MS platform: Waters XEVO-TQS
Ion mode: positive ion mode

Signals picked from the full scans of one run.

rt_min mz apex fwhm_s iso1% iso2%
1.63 332.643 4.5e7 41 - -
1.63 332.707 2.8e7 44 - -
1.63 333.411 2.7e7 41 - -
1.63 333.027 2.7e7 38 - -
1.63 333.091 2.5e7 38 - -
1.63 332.835 2.5e7 35 - -
1.63 331.747 2.5e7 35 - -
1.63 304.156 2.3e7 41 - -
1.63 332.963 2.3e7 38 - -
1.63 332.899 2.2e7 38 - -
1.63 333.539 2.2e7 35 - -
1.63 304.348 2.1e7 47 - -
1.63 332.771 2.1e7 38 - -
1.63 304.092 2.0e7 44 - -
1.63 304.540 1.8e7 41 - -
1.63 303.836 1.4e7 38 - -
1.63 304.604 1.3e7 41 - -
1.63 183.864 1.2e7 51 - -
1.63 360.682 9.9e6 32 - -
1.63 303.772 8.8e6 35 - -
1.63 183.608 8.7e6 47 - -
1.63 306.972 8.5e6 44 - -
1.63 305.180 8.3e6 35 - -
1.63 305.308 7.9e6 32 - -
1.63 199.485 7.8e6 51 - -
1.63 304.860 7.8e6 38 - -
1.63 305.244 7.8e6 38 - -
1.63 360.874 7.8e6 32 - -
1.63 360.746 7.4e6 38 - -
1.63 333.731 7.2e6 25 - -
1.63 305.372 7.0e6 38 - -
1.63 360.810 6.7e6 41 - -
1.63 306.780 6.6e6 51 - -
1.63 361.578 6.3e6 41 - -
1.63 334.115 5.8e6 32 - -
1.63 334.179 5.6e6 25 - -
1.63 172.916 5.6e6 47 - -
1.63 176.950 5.5e6 47 - -
1.63 216.258 5.4e6 22 - -
1.69 304.284 2.3e7 44 - -
1.69 304.028 2.1e7 38 - -
1.69 304.412 1.9e7 47 - -
1.69 304.476 1.8e7 41 - -
1.69 303.964 1.8e7 47 - -
1.69 333.667 1.2e7 32 - -
1.69 331.683 1.1e7 28 - -
1.69 304.668 9.4e6 35 - -
1.69 361.386 7.7e6 35 - -
1.69 306.716 7.3e6 47 - -
1.69 305.436 6.8e6 47 - -
1.69 157.167 6.7e6 54 - -
1.69 306.652 6.3e6 44 - -
1.69 157.039 6.1e6 63 - -
1.69 156.975 6.0e6 66 - -
1.69 157.103 6.0e6 57 - -
1.69 157.231 5.8e6 70 - -
1.69 304.796 5.7e6 28 - -
1.69 173.044 5.4e6 54 - -
1.74 304.220 2.0e7 44 - -
1.74 306.908 8.7e6 44 - -
1.74 304.732 8.0e6 28 - -
1.74 304.988 7.8e6 35 - -
1.74 305.116 7.4e6 32 - -
1.74 181.751 6.6e6 73 - -
1.74 156.847 6.5e6 54 - -
1.74 156.783 6.3e6 57 - -
1.74 98.266 5.3e6 54 - -
1.74 346.086 5.2e6 25 - -
1.79 182.327 5.7e6 35 - -
2.16 135.911 6.6e7 16 - -
2.16 136.168 6.1e7 16 - -
2.16 136.104 6.1e7 16 - -
2.16 135.975 5.9e7 16 - -
2.16 136.232 5.8e7 13 - -
2.16 136.040 5.8e7 16 - -
2.16 135.847 5.1e7 16 - -
2.16 135.783 5.0e7 16 - -
2.16 135.719 4.9e7 16 - -
2.16 136.296 4.7e7 16 - -
2.16 135.655 4.2e7 16 - -
2.16 136.360 3.1e7 16 - -
2.16 135.591 2.2e7 16 - -
2.16 136.424 1.6e7 13 - -
2.16 136.488 6.6e6 9 - -
2.16 136.936 6.1e6 13 - -
2.16 137.000 6.0e6 13 - -
2.58 156.975 6.7e6 10 - -
2.58 133.991 6.0e6 28 - -
2.69 178.998 4.1e7 25 - -
2.69 179.318 2.6e7 22 - -
2.69 117.601 1.8e7 47 - -
2.69 161.841 1.7e7 25 - -
2.69 179.382 1.6e7 22 - -
2.69 162.353 7.3e6 32 - -
2.74 117.921 8.0e7 41 - -
2.74 118.113 7.9e7 41 - -
2.74 118.177 7.7e7 41 - -
2.74 118.241 7.5e7 41 - -
2.74 117.985 7.3e7 41 - -
2.74 118.049 7.1e7 44 - -
2.74 117.857 6.8e7 38 - -
2.74 118.305 6.6e7 44 - -
2.74 117.793 6.2e7 44 - -
2.74 118.369 5.0e7 41 - -
2.74 117.729 4.8e7 41 - -
2.74 178.934 4.2e7 32 - -
2.74 179.062 4.1e7 25 - -
2.74 179.126 3.9e7 32 - -
2.74 179.190 3.7e7 22 - -
2.74 179.254 3.6e7 22 - -
2.74 178.870 3.6e7 32 - -
2.74 178.806 3.4e7 25 - -
2.74 178.742 3.3e7 32 - -
2.74 117.665 3.1e7 44 - -
2.74 178.678 3.0e7 32 - -
2.74 118.433 2.4e7 44 - -
2.74 267.986 2.3e7 19 - -
2.74 268.114 2.2e7 19 - -
2.74 267.922 2.1e7 19 - -
2.74 178.614 2.1e7 32 - -
2.74 268.050 2.1e7 19 - -
2.74 270.098 2.0e7 22 - -
2.74 267.794 2.0e7 19 - -
2.74 267.858 1.9e7 22 - -
2.74 269.970 1.9e7 19 - -
2.74 267.730 1.8e7 22 - -
2.74 267.666 1.8e7 22 - -
2.74 269.714 1.7e7 19 - -
2.74 269.842 1.7e7 22 - -
2.74 268.178 1.7e7 22 - -
2.74 269.906 1.7e7 22 - -
2.74 270.034 1.6e7 22 - -
2.74 161.905 1.6e7 35 - -
2.74 269.778 1.6e7 22 - -
2.74 162.033 1.6e7 41 - -
2.74 267.602 1.6e7 19 - -
2.74 162.097 1.6e7 32 - -
2.74 162.161 1.6e7 32 - -
2.74 161.777 1.6e7 32 - -
2.74 269.650 1.5e7 22 - -
2.74 270.162 1.5e7 22 - -
2.74 161.969 1.5e7 41 - -
2.74 270.226 1.4e7 19 - -
2.74 269.586 1.3e7 22 - -
2.74 161.713 1.3e7 32 - -
2.74 267.538 1.3e7 22 - -
2.74 162.225 1.3e7 35 - -
2.74 161.649 1.3e7 35 - -
2.74 178.550 1.3e7 32 - -
2.74 268.242 1.2e7 22 - -
2.74 269.522 1.2e7 28 - -
2.74 145.131 1.1e7 25 - -
2.74 161.584 1.0e7 35 - -
2.74 253.069 9.8e6 28 - -
2.74 162.289 9.5e6 35 - -
2.74 118.497 9.4e6 32 - -
2.74 268.306 9.3e6 28 - -
2.74 252.813 9.2e6 25 - -
2.74 267.474 9.2e6 19 - -
2.74 252.941 9.1e6 51 - -
2.74 164.017 8.9e6 25 - -
2.74 163.825 8.8e6 54 - -
2.74 163.761 8.6e6 32 - -
2.74 251.085 8.5e6 51 - -
2.74 253.005 8.5e6 25 - -
2.74 269.458 8.5e6 41 - -
2.74 252.749 8.4e6 28 - -
2.74 164.145 8.3e6 44 - -
2.74 163.953 8.0e6 28 - -
2.74 179.447 8.0e6 28 - -
2.74 250.637 8.0e6 38 - -
2.74 250.573 7.9e6 47 - -
2.74 164.081 7.7e6 32 - -
2.74 252.877 7.7e6 63 - -
2.74 358.953 7.4e6 19 - -
2.74 252.557 7.4e6 54 - -
2.74 144.619 7.3e6 35 - -
2.74 144.555 7.2e6 35 - -
2.74 163.697 7.0e6 32 - -
2.74 164.273 6.9e6 25 - -
2.74 358.761 6.9e6 22 - -
2.74 270.290 6.7e6 57 - -
2.74 252.685 6.6e6 60 - -
2.74 358.825 6.5e6 13 - -
2.74 119.201 6.4e6 22 - -
2.74 358.890 6.0e6 32 - -
2.74 359.018 6.0e6 32 - -
2.74 271.699 5.8e6 13 - -
2.74 358.633 5.6e6 25 - -
2.74 119.073 5.2e6 47 - -
2.80 163.889 9.8e6 32 - -
2.80 145.067 9.5e6 35 - -
2.80 145.003 8.9e6 38 - -
2.80 250.701 8.2e6 51 - -
2.80 250.829 8.2e6 25 - -
2.80 251.021 8.0e6 19 - -
2.80 250.957 7.9e6 57 - -
2.80 250.893 7.9e6 44 - -
2.80 163.633 7.6e6 22 - -
2.80 250.765 7.1e6 63 - -
